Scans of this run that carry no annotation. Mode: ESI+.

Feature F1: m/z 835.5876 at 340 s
301.174 100
302.176 15
577.330 3
579.358 79
580.363 20
581.367 5

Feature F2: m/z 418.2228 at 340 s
159.089 52
160.070 62
279.189 42
313.160 35
319.130 71
373.172 100
383.272 36
386.286 48
397.274 36
398.752 34

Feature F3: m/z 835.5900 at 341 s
301.172 100
302.178 12
303.182 3
418.210 3
437.267 3
552.374 4
576.353 5
579.361 72
580.363 27
581.368 8

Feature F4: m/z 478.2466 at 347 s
232.053 33
279.191 100
280.198 53
293.125 37
336.683 40
337.114 36
342.675 35
446.859 34
476.242 51
476.287 42

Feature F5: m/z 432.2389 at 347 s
147.080 77
172.071 82
221.257 77
227.086 80
249.158 77
263.128 100
324.111 79
371.085 100
378.317 92
386.717 87

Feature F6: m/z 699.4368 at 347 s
125.059 8
134.020 8
296.148 12
301.122 9
301.172 100
302.175 31
421.227 45
443.117 10
445.121 17
697.330 13

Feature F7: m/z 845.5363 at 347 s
301.173 17
337.179 12
432.225 100
433.229 43
434.222 81
435.232 32
452.236 15
573.340 16
589.352 11
590.316 12

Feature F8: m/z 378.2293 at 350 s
184.066 16
200.080 16
263.130 14
279.191 100
280.195 26
301.167 16
344.254 53
345.257 38
346.264 13
376.278 19

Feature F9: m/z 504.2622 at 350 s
163.107 52
189.165 52
242.065 50
249.180 85
279.190 100
360.692 69
373.236 59
434.226 96
435.228 54
468.267 56

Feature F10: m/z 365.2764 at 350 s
123.086 32
209.092 30
263.203 35
299.336 30
345.182 38
347.257 52
348.253 45
349.224 55
363.150 100
363.244 33

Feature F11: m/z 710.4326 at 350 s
301.173 12
416.209 5
432.225 100
433.230 28
434.223 48
435.231 16
453.241 6
706.395 9
707.405 6
710.433 6

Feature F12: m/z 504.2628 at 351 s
279.189 100
359.691 61
360.695 63
468.275 49
502.246 97

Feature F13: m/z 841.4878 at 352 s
432.227 100
433.228 27
434.225 26
435.226 8

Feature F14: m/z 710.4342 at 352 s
160.071 12
243.988 11
301.172 28
302.174 14
432.225 100
433.220 13
434.225 26
435.218 11
453.236 16
526.187 11

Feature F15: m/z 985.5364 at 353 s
504.248 100
505.251 32
506.246 31
507.248 7

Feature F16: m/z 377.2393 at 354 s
121.064 15
147.077 16
233.121 10
279.193 100
280.198 14
301.178 14
313.168 11
344.263 29
345.260 27
375.226 13

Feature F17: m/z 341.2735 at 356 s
101.057 23
163.074 36
181.089 23
226.078 23
263.129 24
295.154 100
301.168 26
313.163 58
339.193 33
339.248 69

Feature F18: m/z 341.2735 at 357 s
226.081 37
241.105 13
262.144 17
263.125 23
295.157 79
296.162 13
303.230 14
313.166 100
339.184 12
339.250 44

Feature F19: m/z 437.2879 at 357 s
183.061 8
184.096 8
200.051 8
301.171 23
302.177 11
403.756 11
406.209 16
434.224 100
434.285 10
435.226 74

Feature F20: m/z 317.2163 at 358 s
107.083 42
151.096 46
199.070 40
269.151 46
287.158 46
288.157 36
301.215 100
304.163 63
305.168 62
315.190 49

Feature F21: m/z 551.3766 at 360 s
263.130 74
279.190 19
281.140 49
293.204 17
295.156 100
296.157 26
313.167 59
314.170 21
332.191 16
392.229 17

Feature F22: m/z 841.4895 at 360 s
432.228 100
433.230 22
434.225 29
435.227 5

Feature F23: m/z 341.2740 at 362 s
263.133 50
281.136 35
295.154 100
301.173 46
313.168 76
318.718 35
325.213 88
331.181 44
339.185 61
339.258 47

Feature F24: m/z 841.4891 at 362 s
432.228 100
433.231 25
434.225 30
435.227 6

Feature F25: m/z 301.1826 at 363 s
105.068 52
107.080 57
119.085 57
129.068 51
145.097 100
147.075 51
157.097 61
161.134 66
173.128 53
175.145 63

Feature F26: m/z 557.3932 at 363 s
146.112 11
205.111 8
281.143 7
300.181 7
301.172 100
302.178 24
439.239 8
491.676 7
505.341 8
525.350 8

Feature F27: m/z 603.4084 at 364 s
461.317 36
462.318 25
493.342 79
494.345 37
529.315 40
585.382 100
586.385 51
587.384 98
588.380 25
601.373 27

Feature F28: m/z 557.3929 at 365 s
228.102 9
283.105 8
301.174 100
302.177 20
306.184 11
377.726 8
415.029 8
487.246 8
489.243 9
535.719 8

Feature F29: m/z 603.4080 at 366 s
279.191 17
461.311 19
462.314 18
493.339 59
494.347 32
529.315 22
585.383 62
586.379 21
587.376 24
601.370 100

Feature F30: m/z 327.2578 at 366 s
136.113 83
152.053 85
166.092 90
177.086 83
215.118 91
264.897 85
267.261 86
279.982 100
285.299 98
295.163 93

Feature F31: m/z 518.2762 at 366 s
125.070 10
342.138 10
388.187 9
422.298 9
458.241 24
461.246 12
474.826 9
476.159 9
516.331 10
518.269 100

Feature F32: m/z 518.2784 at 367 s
83.044 26
144.080 25
255.192 25
292.129 30
295.156 26
301.175 38
458.246 100
459.245 37
460.241 59
472.868 25

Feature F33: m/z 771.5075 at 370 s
163.092 65
215.136 63
215.209 61
301.173 100
343.214 66
432.287 65
434.219 85
448.257 65
499.131 70
769.485 62

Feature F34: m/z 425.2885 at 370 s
95.050 65
165.063 63
197.075 100
199.071 59
209.092 61
228.146 60
292.056 60
298.121 68
320.205 63
378.218 63

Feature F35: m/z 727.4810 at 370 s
109.101 98
279.110 76
341.273 77
391.696 76
522.190 73
548.284 100
622.654 89
646.343 82
652.277 76
687.548 76

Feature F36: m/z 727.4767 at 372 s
137.100 42
216.159 44
290.925 41
341.261 100
431.068 47
474.319 46
500.654 42
515.299 52
619.387 43
654.339 40

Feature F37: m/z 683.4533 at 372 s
208.175 60
259.102 74
317.146 60
341.266 100
369.263 63
424.075 61
458.207 61
562.786 68
597.332 64
639.397 63

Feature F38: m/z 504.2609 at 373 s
144.103 100
145.105 53
148.074 75
253.107 70
301.176 66
369.162 53
402.997 57
424.469 52
434.227 71
502.264 65

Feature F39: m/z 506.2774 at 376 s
109.101 6
301.175 4
303.029 3
392.844 3
437.145 3
444.214 3
458.284 4
470.294 4
504.250 100
504.300 10

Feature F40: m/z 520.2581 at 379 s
278.204 62
279.210 35
305.163 32
348.046 26
349.165 25
397.255 35
458.234 52
480.511 29
484.263 28
518.265 100

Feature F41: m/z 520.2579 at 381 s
201.035 31
225.072 34
262.064 36
315.189 42
418.193 33
453.262 44
458.245 60
490.815 35
517.276 65
518.266 100

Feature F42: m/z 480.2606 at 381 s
148.073 80
190.080 72
197.134 75
357.231 68
400.332 59
403.868 62
450.243 100
451.241 73
477.330 68
478.227 69

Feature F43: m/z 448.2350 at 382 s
149.098 9
172.866 9
203.055 10
300.133 9
376.130 9
381.258 11
428.650 9
439.427 9
446.243 100
446.326 9

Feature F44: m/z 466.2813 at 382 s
122.059 39
226.023 43
243.122 38
321.186 44
329.176 42
426.354 40
427.213 44
463.300 86
464.247 76
464.304 100

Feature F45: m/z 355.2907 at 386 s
100.075 14
116.065 13
135.010 14
229.200 13
272.085 13
299.071 14
316.165 15
352.715 16
353.265 100
353.333 18

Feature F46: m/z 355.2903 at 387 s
75.982 8
182.044 7
220.933 7
261.150 6
269.116 8
290.148 7
292.090 7
308.081 8
324.146 8
353.264 100

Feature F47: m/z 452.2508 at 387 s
290.202 6
370.269 6
374.163 6
384.865 6
418.694 5
435.261 5
436.274 7
449.246 100
450.245 43
452.247 11

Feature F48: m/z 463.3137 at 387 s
101.011 87
111.037 73
186.084 82
270.185 75
280.196 100
283.159 88
339.254 80
349.884 75
354.223 88
418.230 75

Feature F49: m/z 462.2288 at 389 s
111.070 60
157.121 65
169.086 85
261.246 64
337.246 64
366.342 62
404.316 100
404.827 90
406.321 96
414.315 78

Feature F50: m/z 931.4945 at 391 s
446.482 70
447.485 12
448.479 21
462.453 41
480.475 11
504.516 10
508.485 100
509.487 34
510.484 38
511.487 11

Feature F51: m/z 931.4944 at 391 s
446.481 52
447.483 11
448.479 10
462.453 14
464.450 5
504.516 8
508.486 100
509.488 23
510.483 32
511.486 9

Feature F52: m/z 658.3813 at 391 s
240.738 5
443.471 78
443.972 56
444.471 100
444.971 57
445.470 36
445.972 11
446.472 7
655.716 5
656.209 5

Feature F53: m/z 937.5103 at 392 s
446.481 100
447.485 29
448.480 38
449.484 6
462.449 4
464.457 5
508.485 8
509.486 8
510.484 12
511.486 4

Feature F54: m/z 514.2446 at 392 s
148.058 4
182.072 4
364.354 7
446.480 100
447.483 39
448.479 39
449.484 16
486.478 5
511.488 8
512.490 7

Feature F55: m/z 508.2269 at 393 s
274.219 11
292.240 10
294.250 10
312.262 11
342.239 36
344.239 11
360.253 26
395.306 13
505.388 19
506.393 100

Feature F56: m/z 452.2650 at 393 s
169.082 4
199.083 3
392.331 4
422.346 4
448.359 4
449.363 100
450.364 39

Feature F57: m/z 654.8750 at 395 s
361.157 9
442.226 50
442.723 28
443.228 100
443.732 45
444.231 65
444.734 33
445.225 20
446.220 9
447.222 10

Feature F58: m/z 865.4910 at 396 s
444.227 3
446.244 100
447.247 14
448.241 13

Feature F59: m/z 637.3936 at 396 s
246.089 17
286.120 17
328.173 24
364.146 29
366.146 19
587.341 53
588.336 17
619.369 100
620.372 56
621.368 32

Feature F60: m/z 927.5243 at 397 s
446.243 100
447.246 30
448.241 37
449.242 11
504.249 37
505.251 11
506.247 14
507.245 4

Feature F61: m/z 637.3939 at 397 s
328.168 24
364.144 22
366.148 15
381.173 15
587.333 34
588.337 14
619.364 100
620.366 43
621.368 28
622.363 15

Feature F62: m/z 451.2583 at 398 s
448.241 100
449.244 57

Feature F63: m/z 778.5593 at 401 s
355.281 19
356.284 4
446.243 100
447.245 26
448.241 33
449.243 10

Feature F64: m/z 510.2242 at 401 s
274.144 20
342.145 35
344.156 26
360.164 36
362.154 29
444.242 19
446.240 84
507.326 20
508.213 100
508.297 18

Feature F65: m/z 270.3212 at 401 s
150.093 84
187.150 92
210.009 89
226.095 87
233.116 89
235.099 85
241.109 100
243.023 82
263.151 85
267.128 82

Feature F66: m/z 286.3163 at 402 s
95.008 77
123.973 75
141.050 82
159.010 77
233.000 100
238.935 77
241.112 100
242.114 93
244.010 78
266.910 88

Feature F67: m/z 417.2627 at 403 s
157.098 53
227.062 51
234.071 57
239.169 58
275.191 66
283.189 69
301.202 72
345.233 100
347.998 57
371.247 86

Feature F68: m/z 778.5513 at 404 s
355.279 17
356.283 5
446.242 100
447.244 25
448.240 34
449.243 9

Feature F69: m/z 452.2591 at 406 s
148.071 5
209.046 5
225.048 5
334.650 6
392.228 5
398.752 5
406.793 5
448.247 6
449.243 100
450.247 31

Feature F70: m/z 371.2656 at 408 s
193.063 30
217.181 23
244.950 26
297.974 27
326.159 28
352.307 24
359.834 26
369.259 100
369.294 51
369.385 36

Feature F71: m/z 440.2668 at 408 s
149.056 18
167.074 15
169.036 15
185.038 18
187.034 18
202.066 15
372.250 18
408.227 100
409.235 19
410.228 24

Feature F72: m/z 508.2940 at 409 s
478.278 23
505.257 54
506.260 100

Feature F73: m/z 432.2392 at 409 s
132.941 56
151.146 66
176.092 58
183.217 61
209.146 58
264.128 90
284.137 59
369.870 59
429.316 88
430.304 100

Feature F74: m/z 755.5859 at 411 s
355.280 100
356.282 41
357.290 10
373.458 7
421.280 28
422.279 19
448.243 8
471.159 9
526.748 8
639.047 8

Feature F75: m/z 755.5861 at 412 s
129.066 5
260.708 5
355.152 5
355.277 100
356.284 37
372.247 5
421.283 31
422.280 15
486.862 5
509.729 5

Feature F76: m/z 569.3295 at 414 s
105.069 27
250.121 79
286.098 29
509.291 34
510.291 28
511.293 24
537.284 100
538.285 47
539.281 23
542.326 21

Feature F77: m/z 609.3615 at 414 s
250.123 54
264.133 56
284.078 100
319.357 49
335.171 51
355.279 84
427.170 51
578.308 63
579.307 55
606.414 50

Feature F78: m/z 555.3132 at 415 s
105.065 53
197.017 55
237.148 44
266.121 88
282.112 55
300.079 71
317.088 47
355.288 46
523.264 100
524.266 85

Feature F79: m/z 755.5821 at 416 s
233.241 7
355.278 100
356.285 30
421.280 26
422.274 8
423.279 7
454.669 6
460.848 7
631.308 8
643.823 7

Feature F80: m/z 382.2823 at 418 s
121.106 87
158.927 73
175.959 77
201.156 73
307.301 83
312.272 73
321.177 75
341.151 82
356.019 83
357.233 100

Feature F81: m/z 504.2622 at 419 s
109.097 86
127.039 88
149.129 100
152.099 98
247.163 81
342.882 81
379.148 83
386.858 83
415.185 81
425.715 95

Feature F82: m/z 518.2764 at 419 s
149.063 75
356.872 74
364.325 79
408.245 72
444.214 97
444.246 100
445.216 82
446.214 97
447.242 94
461.278 74

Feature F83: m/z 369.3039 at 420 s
144.077 35
193.185 30
255.175 32
291.152 32
318.163 35
332.139 29
335.342 32
338.176 31
367.213 50
367.280 100

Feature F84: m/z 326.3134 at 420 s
161.125 6
189.162 8
218.886 7
219.210 9
227.227 5
248.034 5
276.261 6
286.293 5
294.277 100
295.280 25

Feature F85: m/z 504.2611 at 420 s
157.018 50
172.076 55
203.105 56
232.058 78
250.920 50
369.159 83
407.054 53
438.244 57
470.250 100
502.264 57

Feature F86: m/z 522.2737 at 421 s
165.007 16
434.245 17
466.267 9
490.217 10
493.208 9
519.266 24
519.355 10
519.982 8
520.253 100
520.340 9

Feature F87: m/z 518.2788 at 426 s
105.074 71
141.095 64
247.079 75
292.195 74
335.196 72
339.136 78
355.283 100
444.217 70
486.204 68
515.796 80

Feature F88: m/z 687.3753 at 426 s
156.107 6
164.072 7
188.104 6
314.129 6
345.170 6
355.282 100
356.285 23
357.289 11
360.680 6
501.299 6

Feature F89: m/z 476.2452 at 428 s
239.174 100
275.830 85
287.231 98
330.993 87
382.193 83
389.194 100
404.763 91
473.340 98
474.346 85
474.386 92

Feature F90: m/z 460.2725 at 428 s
458.254 100

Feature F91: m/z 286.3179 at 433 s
129.066 53
143.081 42
152.121 38
214.908 39
235.162 44
250.199 41
263.122 53
264.713 54
284.290 43
284.326 100

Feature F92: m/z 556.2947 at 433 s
197.089 86
230.063 84
235.129 75
263.235 75
277.185 81
302.024 97
345.422 78
399.142 97
538.267 75
554.377 100

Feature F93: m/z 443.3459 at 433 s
171.033 85
314.747 67
367.219 82
390.186 77
394.214 71
396.934 69
408.245 100
410.251 76
440.262 71
440.291 77

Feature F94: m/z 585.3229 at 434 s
126.025 15
299.163 15
315.139 14
324.274 14
338.184 16
446.242 100
447.242 65
448.237 39
449.241 31
529.309 15

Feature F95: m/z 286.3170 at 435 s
59.030 59
164.067 59
177.202 100
187.133 67
227.875 59
261.095 60
265.205 73
276.165 73
278.954 75
284.329 70

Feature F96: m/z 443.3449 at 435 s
120.073 91
171.038 80
204.179 76
233.106 83
324.313 74
372.870 76
381.887 76
382.879 80
395.209 100
399.189 76

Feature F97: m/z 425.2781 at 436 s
168.055 13
169.037 22
188.061 12
288.921 20
311.254 44
355.281 13
392.231 100
393.233 22
394.229 36
395.235 15

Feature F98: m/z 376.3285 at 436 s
183.203 41
187.032 41
191.066 42
220.121 44
291.991 46
311.254 100
321.238 47
349.190 42
373.234 71
374.221 52

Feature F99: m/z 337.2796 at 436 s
117.073 49
119.080 52
126.085 37
205.181 39
237.144 38
254.241 42
258.893 54
265.253 40
319.295 100
335.242 56

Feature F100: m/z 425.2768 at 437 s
132.080 29
169.040 41
171.033 48
186.066 45
270.116 26
288.923 28
311.253 61
312.255 42
392.230 100
394.221 45

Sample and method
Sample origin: Cyanobacteria
MS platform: maXis
Preparation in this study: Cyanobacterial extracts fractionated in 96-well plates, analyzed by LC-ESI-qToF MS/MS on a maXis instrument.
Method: LC-ESI-qToF MS/MS, maXis
Project: Cyanobacteria
